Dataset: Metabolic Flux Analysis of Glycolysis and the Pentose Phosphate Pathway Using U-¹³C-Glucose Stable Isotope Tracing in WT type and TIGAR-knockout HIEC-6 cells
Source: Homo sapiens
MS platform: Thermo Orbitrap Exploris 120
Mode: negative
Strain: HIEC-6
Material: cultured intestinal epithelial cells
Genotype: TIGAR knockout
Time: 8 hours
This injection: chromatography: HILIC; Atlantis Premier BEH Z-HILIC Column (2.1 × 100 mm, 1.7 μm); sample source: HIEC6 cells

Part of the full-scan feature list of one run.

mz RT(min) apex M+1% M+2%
271.9404 1.68 2.5e5 - -
73.0295 1.68 2.0e5 - -
117.9287 1.68 7.1e5 - -
159.9392 1.68 3.8e5 - -
119.9470 1.68 2.7e5 - -
154.9474 1.68 2.1e5 - -
114.9341 1.69 3.2e5 - -
170.8332 1.69 2.3e5 - -
160.9357 1.69 8.2e5 - -
118.9269 1.69 1.9e5 - -
136.8917 1.70 5.4e5 - -
170.8332 1.70 2.4e5 - -
289.9796 1.70 2.0e5 - -
194.9058 1.71 1.5e6 - -
190.0543 1.71 8.5e5 9 5
192.0611 1.71 3.6e5 - -
165.8373 1.71 2.0e5 - -
159.9392 1.72 3.3e5 6 -
168.9894 1.73 6.4e5 - -
178.0510 1.73 1.8e5 - -
85.0043 1.73 2.4e5 - -
159.9392 1.75 3.7e5 - -
170.8332 1.75 2.5e5 - -
136.8917 1.76 4.8e5 - -
170.8332 1.76 2.6e5 - -
159.9392 1.77 3.5e5 - -
191.9838 1.78 3.1e5 - -
119.9470 1.78 2.2e5 - -
85.0043 1.78 2.5e5 - -
151.0261 1.79 5.4e5 7 -
117.9287 1.80 6.2e5 - -
146.9660 1.80 3.8e5 - -
141.0170 1.81 1.4e6 - -
229.9299 1.81 2.8e5 - -
85.0043 1.83 3.2e5 - -
191.9838 1.83 3.6e5 - -
119.9470 1.83 2.1e5 - -
136.8917 1.83 3.4e5 - -
146.9660 1.83 3.3e5 - -
142.9250 1.84 2.9e5 - -
141.0169 1.84 1.5e6 - -
217.0030 1.84 8.6e5 - -
186.1136 1.84 2.9e5 11 -
158.9393 1.85 1.4e6 - -
159.9392 1.85 4.6e5 - -
114.9493 1.85 2.4e5 - -
146.9660 1.86 3.8e5 - -
154.9474 1.86 1.9e5 - -
201.0255 1.88 5.6e5 - -
191.9838 1.88 3.8e5 - -
146.9660 1.88 3.7e5 - -
142.9249 1.89 3.8e5 - -
191.9839 1.89 3.5e5 - -
143.9915 1.90 2.3e5 - -
146.9660 1.91 3.3e5 - -
85.0043 1.91 2.7e5 - -
119.9470 1.92 2.0e5 - -
117.9287 1.92 5.2e5 - -
217.0030 1.94 9.6e5 - -
159.9392 1.94 5.5e5 - -
218.9583 1.94 2.1e5 7 -
194.9058 1.95 1.4e6 - -
146.9660 1.95 3.3e5 - -
154.9474 1.95 1.8e5 - -
272.0903 1.96 3.2e5 8 -
267.0735 1.96 9.7e5 12 -
159.9392 1.97 5.6e5 - -
85.0043 1.97 2.8e5 - -
114.9493 1.97 2.2e5 - -
211.9292 2.01 2.4e5 - -
142.9251 2.02 5.1e5 - -
191.9838 2.02 3.8e5 - -
217.0030 2.02 1.0e6 - -
141.0169 2.03 1.6e6 - -
120.0316 2.04 1.8e5 - -
119.9470 2.05 1.8e5 - -
255.0978 2.06 7.9e5 11 -
136.8920 2.06 2.2e5 - -
194.9058 2.07 1.4e6 - -
142.9249 2.08 5.8e5 - -
163.8403 2.08 2.3e5 - -
217.0030 2.09 9.7e5 - -
165.8373 2.09 2.0e5 - -
117.9287 2.09 5.4e5 - -
168.8365 2.09 3.3e5 - -
142.9249 2.10 6.7e5 - -
190.0995 2.11 2.9e5 - -
238.9128 2.11 6.2e5 - -
142.9250 2.13 7.3e5 - -
161.9356 2.13 3.9e5 - -
190.0995 2.13 9.8e5 9 -
321.0387 2.13 8.6e5 9 -
319.9616 2.13 6.9e5 12 30
341.0314 2.14 1.4e6 15 -
72.0091 2.14 1.1e6 - -
340.0336 2.14 7.0e5 - -
433.1357 2.14 5.1e5 21 -
385.0703 2.14 4.6e5 24 49
201.9965 2.14 3.3e5 - -
293.1754 2.14 2.8e5 - -
298.1296 2.14 2.7e5 - -
550.1494 2.15 1.2e6 - -
445.0915 2.15 1.1e6 - -
280.0125 2.15 1.0e6 - -
299.9355 2.15 6.3e5 13 46
297.9386 2.15 5.2e5 11 -
632.1523 2.15 4.4e5 - -
99.9258 2.15 4.2e5 - -
299.0210 2.15 4.2e5 - -
737.2102 2.15 2.8e5 - -
427.1187 2.15 2.7e5 - -
165.0689 2.15 2.5e5 - -
820.2120 2.15 2.4e5 54 -
236.9528 2.15 2.3e5 - -
220.0071 2.15 1.9e5 - -
269.1395 2.15 1.8e5 - -
115.9207 2.15 1.7e6 - -
249.0493 2.15 1.4e6 - -
136.8917 2.15 8.4e5 - -
202.0788 2.15 7.8e5 16 -
633.1502 2.15 6.8e5 38 13
222.0303 2.15 6.0e5 16 -
449.0637 2.15 5.9e5 19 -
367.1065 2.15 5.6e5 24 9
421.0470 2.15 3.7e5 - -
738.2089 2.15 3.3e5 56 22
85.0043 2.15 3.3e5 - -
447.0860 2.15 2.7e5 - -
118.9269 2.15 2.4e5 - -
201.0710 2.15 2.2e5 - -
256.9659 2.15 2.0e5 - -
620.1965 2.15 1.8e5 34 -
84.9387 2.15 1.8e5 - -
159.9392 2.16 9.5e5 5 5
282.0081 2.16 4.7e5 11 16
538.1936 2.16 4.0e5 - -
114.9493 2.16 3.7e5 - -
253.1445 2.16 3.5e5 13 -
281.0104 2.16 2.8e5 - -
120.0316 2.16 2.1e5 - -
209.1547 2.16 6.8e5 - -
203.0866 2.16 5.2e5 - -
293.9460 2.16 3.7e5 - -
101.9338 2.16 2.7e5 - -
342.0289 2.16 2.7e5 - -
142.9249 2.16 6.7e5 - -
224.0277 2.16 4.2e5 - -
322.0609 2.16 2.8e5 21 -
715.1538 2.16 2.0e5 - -
100.9336 2.17 1.3e6 - -
168.9894 2.17 5.6e5 - -
115.0401 2.17 2.7e5 - -
527.0946 2.18 2.5e5 - -
159.9392 2.18 1.1e6 - -
528.0920 2.18 2.9e5 27 -
316.9871 2.18 2.8e5 - -
306.0834 2.18 1.9e5 - -
142.9250 2.19 7.8e5 - -
141.9286 2.19 2.0e5 - -
348.9859 2.19 1.8e5 - -
304.9791 2.21 4.0e5 - -
168.8362 2.21 3.8e5 - -
141.0170 2.22 1.2e6 5 -
170.8332 2.22 6.8e5 - -
411.1071 2.24 2.0e5 - -
100.9336 2.25 5.8e5 - -
412.1048 2.25 5.5e5 - -
317.1483 2.25 6.3e5 16 -
483.1781 2.25 4.6e5 17 -
153.0306 2.25 2.5e5 - -
208.0649 2.26 7.8e5 12 4
307.0472 2.26 1.5e6 - -
160.9357 2.26 1.4e6 - -
243.0622 2.26 9.8e5 12 -
388.0604 2.26 6.7e5 18 32
265.1479 2.26 4.1e5 15 -
355.0736 2.26 2.4e5 30 105
377.1227 2.27 1.5e6 - -
117.9287 2.27 9.4e5 10 -
203.0866 2.27 7.4e5 - -
306.0493 2.27 6.8e5 14 -
195.9058 2.27 4.9e5 13 -
353.0782 2.27 4.5e5 - -
450.1910 2.27 3.4e5 26 23
131.0844 2.27 3.3e5 - -
247.0260 2.27 3.1e5 - -
272.0990 2.27 2.6e5 - -
176.8953 2.27 2.0e5 - -
601.2729 2.27 2.0e5 - -
602.2705 2.27 2.0e5 - -
100.9336 2.27 1.7e6 - -
317.1017 2.27 8.9e5 - -
531.1967 2.27 7.4e5 26 11
285.9772 2.27 7.2e5 9 37
222.9816 2.27 5.8e5 - -
188.0460 2.27 5.8e5 - -
359.1500 2.27 3.7e5 25 -
365.1669 2.27 3.4e5 - -
118.9269 2.27 3.0e5 - -
201.0710 2.27 3.0e5 22 23
